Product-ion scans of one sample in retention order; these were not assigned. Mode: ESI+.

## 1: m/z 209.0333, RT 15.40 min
* 84.9596|100
* 100.9582|6
* 102.9702|15
* 120.9810|3
* 144.9828|8
* 162.9591|5
* 162.9939|23
* 177.0063|6
* 181.0011|4
* 191.1785|3

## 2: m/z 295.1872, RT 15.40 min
* 60.0810|100
* 84.9593|12
* 174.8996|8
* 192.9111|10
* 208.8821|7
* 226.8947|7
* 236.8759|7
* 248.9006|18
* 250.8961|7
* 266.9116|11

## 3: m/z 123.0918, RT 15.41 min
* 59.9305|5
* 60.9381|6
* 77.9411|4
* 81.0697|4
* 93.9356|7
* 94.9437|6
* 106.9435|42
* 108.9592|22
* 120.9584|4
* 123.0935|100

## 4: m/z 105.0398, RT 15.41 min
* 60.0446|13
* 70.0651|61
* 88.0756|100
* 91.0237|6

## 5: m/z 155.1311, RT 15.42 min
* 60.0810|61
* 99.0031|11
* 106.9434|54
* 108.9590|57
* 113.0188|100
* 122.9749|17
* 123.0036|10
* 124.9543|9
* 127.0345|15
* 141.0136|53

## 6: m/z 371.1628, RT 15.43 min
* 73.0467|3
* 91.0573|5
* 268.2630|3
* 285.0089|5
* 321.2096|38
* 339.2206|64
* 353.2379|5
* 355.0683|5
* 357.2311|47
* 371.1614|100

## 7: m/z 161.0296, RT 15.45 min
* 96.9377|9
* 97.0039|5
* 113.0189|12
* 115.0146|100
* 127.0346|39
* 129.0302|90
* 133.0251|10
* 146.9738|6
* 147.0145|6
* 147.0408|8

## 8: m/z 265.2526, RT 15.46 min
* 60.0810|25
* 69.0699|24
* 81.0698|23
* 83.0857|21
* 95.0856|28
* 97.1012|27
* 109.1013|20
* 135.1169|21
* 247.2426|46
* 265.2556|100

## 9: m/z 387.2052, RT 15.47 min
* 267.1625|19
* 285.1733|100
* 299.1887|12
* 303.1838|47
* 317.1992|6
* 323.2424|9
* 337.1845|7
* 341.1989|14
* 341.2576|7
* 387.2029|22

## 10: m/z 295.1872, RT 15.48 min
* 60.0810|100
* 84.9597|12
* 174.8993|9
* 192.9111|7
* 208.8818|9
* 236.8766|7
* 248.8997|17
* 250.8978|9
* 266.9115|11
* 268.9062|7

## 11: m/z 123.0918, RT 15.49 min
* 59.9303|4
* 60.9383|5
* 77.9410|4
* 81.0704|3
* 93.9361|9
* 94.9440|6
* 106.9436|42
* 108.9592|24
* 120.9598|5
* 123.0937|100

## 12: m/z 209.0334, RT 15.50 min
* 84.9597|100
* 100.9584|5
* 102.9702|13
* 116.9832|3
* 120.9809|3
* 144.9835|8
* 162.9594|4
* 162.9942|22
* 177.0066|6
* 181.0032|3

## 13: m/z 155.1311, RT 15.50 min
* 60.0809|60
* 99.0031|10
* 106.9434|55
* 108.9590|59
* 113.0188|100
* 122.9748|15
* 123.0037|9
* 124.9542|10
* 127.0342|16
* 141.0136|52

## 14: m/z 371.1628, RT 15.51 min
* 73.0471|3
* 91.0574|4
* 161.0299|3
* 268.2618|3
* 285.0088|5
* 321.2094|11
* 339.2222|18
* 355.0725|4
* 357.2324|15
* 371.1620|100

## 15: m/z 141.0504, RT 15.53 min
* 82.9465|4
* 95.0087|7
* 96.9630|6
* 99.0034|4
* 113.0188|69
* 123.0559|4
* 127.0346|100

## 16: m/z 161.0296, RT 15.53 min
* 96.9379|9
* 97.0039|5
* 113.0187|13
* 115.0146|100
* 127.0346|41
* 129.0302|92
* 133.0249|11
* 146.9740|6
* 147.0145|6
* 147.0406|9

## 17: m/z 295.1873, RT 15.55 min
* 60.0810|100
* 84.9599|13
* 174.8999|12
* 192.9118|10
* 208.8802|7
* 236.8764|8
* 248.9001|18
* 250.8970|9
* 266.9125|11
* 268.9063|8

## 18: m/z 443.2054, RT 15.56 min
* 90.9761|1
* 142.9385|15
* 341.2370|1
* 363.2479|2
* 387.1536|1
* 397.2647|1
* 411.2766|1
* 415.1773|1
* 415.7792|1
* 443.2034|100

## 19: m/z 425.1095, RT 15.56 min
* 90.9763|3
* 217.9758|1
* 220.9348|2
* 288.9208|2
* 357.1466|34
* 358.1523|3
* 365.1942|1
* 393.2519|3
* 397.2654|1
* 425.1082|100

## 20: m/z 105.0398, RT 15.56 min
* 60.0446|10
* 70.0650|62
* 88.0757|100

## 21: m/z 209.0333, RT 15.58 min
* 84.9596|100
* 100.9582|5
* 102.9701|14
* 116.9835|3
* 120.9807|4
* 144.9829|8
* 162.9592|4
* 162.9939|22
* 177.0066|7
* 181.0021|3

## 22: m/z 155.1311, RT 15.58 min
* 60.0810|61
* 99.0032|11
* 106.9435|61
* 108.9592|62
* 113.0188|100
* 122.9750|16
* 123.0038|11
* 124.9540|10
* 127.0344|16
* 141.0136|53

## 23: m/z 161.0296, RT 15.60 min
* 96.9375|7
* 97.0038|6
* 113.0188|13
* 115.0145|100
* 127.0345|40
* 129.0301|96
* 133.0249|10
* 146.9738|5
* 147.0139|6
* 147.0403|8

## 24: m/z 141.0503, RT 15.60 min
* 82.9470|3
* 95.0082|8
* 95.0856|2
* 96.9624|7
* 99.0033|3
* 111.0229|2
* 113.0189|73
* 123.0562|3
* 127.0128|2
* 127.0346|100

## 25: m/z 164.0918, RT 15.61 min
* 68.9822|21
* 87.9715|15
* 88.9684|18
* 99.9351|77
* 101.0083|48
* 104.9633|35
* 117.9457|54
* 119.0189|100
* 131.9613|25
* 132.9583|12

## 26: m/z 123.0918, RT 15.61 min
* 59.9304|4
* 60.9383|6
* 77.9410|4
* 93.9357|8
* 94.9436|6
* 106.9436|41
* 108.9593|22
* 109.9680|4
* 120.9587|6
* 123.0934|100

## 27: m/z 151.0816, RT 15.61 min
* 72.9371|16
* 86.9534|26
* 88.9683|32
* 90.9477|11
* 102.9476|18
* 104.9633|100
* 118.9789|28
* 119.0188|11
* 122.9740|18
* 136.9895|17

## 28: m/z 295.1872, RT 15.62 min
* 60.0810|100
* 84.9597|11
* 90.9766|7
* 174.9003|10
* 192.9114|8
* 208.8820|9
* 236.8777|9
* 248.9018|15
* 250.8956|10
* 266.9134|11

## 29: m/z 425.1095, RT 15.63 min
* 60.0806|1
* 90.9761|2
* 220.9377|1
* 288.9221|2
* 322.3073|4
* 357.1466|25
* 358.1456|3
* 393.2650|7
* 416.1446|1
* 425.1081|100

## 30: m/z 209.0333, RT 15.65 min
* 84.9597|100
* 100.9583|5
* 102.9703|15
* 116.9836|3
* 120.9804|4
* 144.9829|8
* 162.9595|4
* 162.9942|23
* 177.0069|7
* 181.0038|3

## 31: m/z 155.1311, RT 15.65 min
* 60.0809|63
* 99.0034|10
* 106.9434|61
* 108.9591|64
* 113.0188|100
* 122.9748|18
* 123.0039|10
* 124.9541|9
* 127.0344|14
* 141.0136|55

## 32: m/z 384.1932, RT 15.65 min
* 60.0805|6
* 90.9768|4
* 181.0709|7
* 220.1407|6
* 272.0687|20
* 309.2971|4
* 352.1773|4
* 357.1737|6
* 375.1841|6
* 384.1918|100

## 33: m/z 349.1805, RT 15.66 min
* 272.9821|4
* 317.1819|2
* 335.1570|5
* 349.1838|100

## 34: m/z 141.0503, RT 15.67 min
* 95.0086|7
* 96.9628|6
* 99.0033|3
* 111.0239|2
* 113.0187|70
* 125.0403|3
* 127.0344|100

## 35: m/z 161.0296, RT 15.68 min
* 96.9375|7
* 97.0037|5
* 113.0187|13
* 115.0145|100
* 127.0345|38
* 129.0301|92
* 133.0247|11
* 146.9740|5
* 147.0143|6
* 147.0409|8

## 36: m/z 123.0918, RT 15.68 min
* 59.9305|5
* 60.9384|6
* 77.9407|5
* 93.9357|9
* 94.9439|6
* 106.9435|43
* 108.9591|24
* 109.9676|3
* 120.9589|5
* 123.0933|100

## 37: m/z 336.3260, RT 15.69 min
* 69.0699|44
* 81.0699|60
* 83.0854|50
* 95.0855|76
* 97.1012|47
* 109.1010|52
* 123.1169|29
* 301.2875|56
* 319.2986|100
* 336.3284|75

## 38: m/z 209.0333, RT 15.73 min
* 84.9597|100
* 100.9582|6
* 102.9703|14
* 116.9837|3
* 120.9809|3
* 144.9832|8
* 162.9592|5
* 162.9940|22
* 177.0070|6
* 181.0028|3

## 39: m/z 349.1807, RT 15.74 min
* 84.9602|3
* 272.9846|4
* 310.9117|2
* 317.1600|2
* 349.1847|100

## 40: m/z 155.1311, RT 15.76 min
* 60.0809|51
* 99.0033|11
* 106.9434|68
* 108.9590|73
* 113.0188|100
* 122.9749|19
* 123.0038|10
* 124.9542|11
* 127.0346|15
* 141.0136|56

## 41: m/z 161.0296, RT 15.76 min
* 96.9376|8
* 97.0038|6
* 113.0188|13
* 115.0145|100
* 127.0345|39
* 129.0301|92
* 133.0248|9
* 146.9741|5
* 147.0142|6
* 147.0407|7

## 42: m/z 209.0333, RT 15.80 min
* 84.9596|100
* 100.9582|6
* 102.9702|13
* 116.9841|3
* 120.9807|4
* 144.9827|8
* 162.9591|5
* 162.9935|24
* 177.0062|6
* 181.0020|3

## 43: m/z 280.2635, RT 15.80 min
* 69.0700|31
* 81.0699|41
* 83.0854|30
* 95.0855|48
* 97.1011|25
* 109.1011|39
* 220.9053|25
* 245.2266|50
* 263.2363|89
* 280.2656|100

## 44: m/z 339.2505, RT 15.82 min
* 60.0810|1
* 142.9384|36
* 142.9642|1
* 311.1831|1
* 339.2518|100

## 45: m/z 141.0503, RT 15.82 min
* 82.9469|3
* 95.0092|5
* 96.9629|6
* 98.9429|2
* 99.0038|3
* 113.0188|75
* 123.0549|2
* 127.0344|100

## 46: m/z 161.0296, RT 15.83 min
* 96.9375|9
* 97.0038|7
* 113.0187|12
* 115.0145|100
* 127.0345|39
* 129.0301|94
* 133.0248|9
* 146.9741|5
* 147.0143|7
* 147.0408|8

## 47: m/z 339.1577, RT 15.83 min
* 60.0811|3
* 142.9384|52
* 142.9642|2
* 307.2254|1
* 311.1901|4
* 339.1626|100

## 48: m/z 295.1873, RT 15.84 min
* 60.0810|100
* 84.9599|12
* 90.9765|9
* 174.9010|10
* 208.8812|11
* 236.8794|10
* 248.9005|20
* 250.8954|10
* 266.9113|11
* 268.9052|9

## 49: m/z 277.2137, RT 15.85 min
* 84.9597|10
* 173.0785|5
* 221.1181|4
* 221.9404|4
* 231.0543|6
* 231.9282|13
* 248.9308|9
* 249.9386|16
* 263.9479|5
* 277.2141|100

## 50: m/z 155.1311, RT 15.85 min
* 60.0809|68
* 99.0033|11
* 106.9435|72
* 108.9591|74
* 113.0188|100
* 120.9591|11
* 122.9748|23
* 124.9539|13
* 127.0344|19
* 141.0136|53

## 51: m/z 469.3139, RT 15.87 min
* 52.1427|3
* 52.1491|1
* 469.3130|100

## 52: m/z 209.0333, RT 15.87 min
* 84.9597|100
* 100.9585|6
* 102.9702|14
* 116.9838|3
* 120.9809|4
* 144.9826|9
* 162.9589|5
* 162.9936|23
* 177.0091|6
* 181.0025|3

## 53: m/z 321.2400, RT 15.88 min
* 84.9597|1
* 173.0772|3
* 184.8895|2
* 247.1238|2
* 261.1348|1
* 265.1343|1
* 275.1237|1
* 293.8829|1
* 317.7426|1
* 321.2404|100

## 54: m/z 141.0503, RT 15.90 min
* 95.0084|6
* 96.9623|6
* 98.9406|2
* 99.0033|3
* 113.0190|67
* 125.0393|3
* 127.0345|100

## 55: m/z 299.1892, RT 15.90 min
* 56.9650|4
* 267.1626|17
* 285.1733|100
* 286.1763|4
* 299.1895|13

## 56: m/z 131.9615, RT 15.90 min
* 55.9456|18
* 68.9822|30
* 86.9926|48
* 99.9351|25
* 101.0079|15
* 104.9634|14
* 105.0033|85
* 117.9455|58
* 119.0189|100
* 123.0133|16

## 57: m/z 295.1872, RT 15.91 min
* 60.0809|100
* 84.9596|8
* 90.9772|8
* 174.9012|7
* 208.8812|7
* 236.8768|10
* 248.8998|12
* 250.8936|9
* 254.8884|8
* 266.9140|8

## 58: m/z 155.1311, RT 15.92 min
* 60.0810|72
* 99.0032|10
* 106.9435|77
* 108.9591|77
* 113.0189|100
* 120.9590|12
* 122.9748|22
* 124.9541|14
* 127.0346|17
* 141.0136|54

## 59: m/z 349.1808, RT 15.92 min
* 158.9955|7
* 173.0117|8
* 174.9910|10
* 189.0060|9
* 289.2071|32
* 303.1432|12
* 307.2169|45
* 321.1571|13
* 335.1616|6
* 349.1831|100

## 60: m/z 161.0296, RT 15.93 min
* 96.9375|7
* 97.0038|6
* 113.0188|12
* 115.0145|100
* 127.0346|37
* 129.0301|90
* 133.0251|9
* 146.9742|5
* 147.0144|5
* 147.0409|8

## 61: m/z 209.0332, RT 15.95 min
* 84.9596|100
* 100.9581|6
* 102.9701|14
* 116.9835|3
* 120.9805|4
* 144.9492|3
* 144.9825|8
* 162.9593|5
* 162.9937|23
* 177.0092|6

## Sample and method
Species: Mus musculus
Mass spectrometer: Q Exactive HF
Material: pancreatic islets
Project: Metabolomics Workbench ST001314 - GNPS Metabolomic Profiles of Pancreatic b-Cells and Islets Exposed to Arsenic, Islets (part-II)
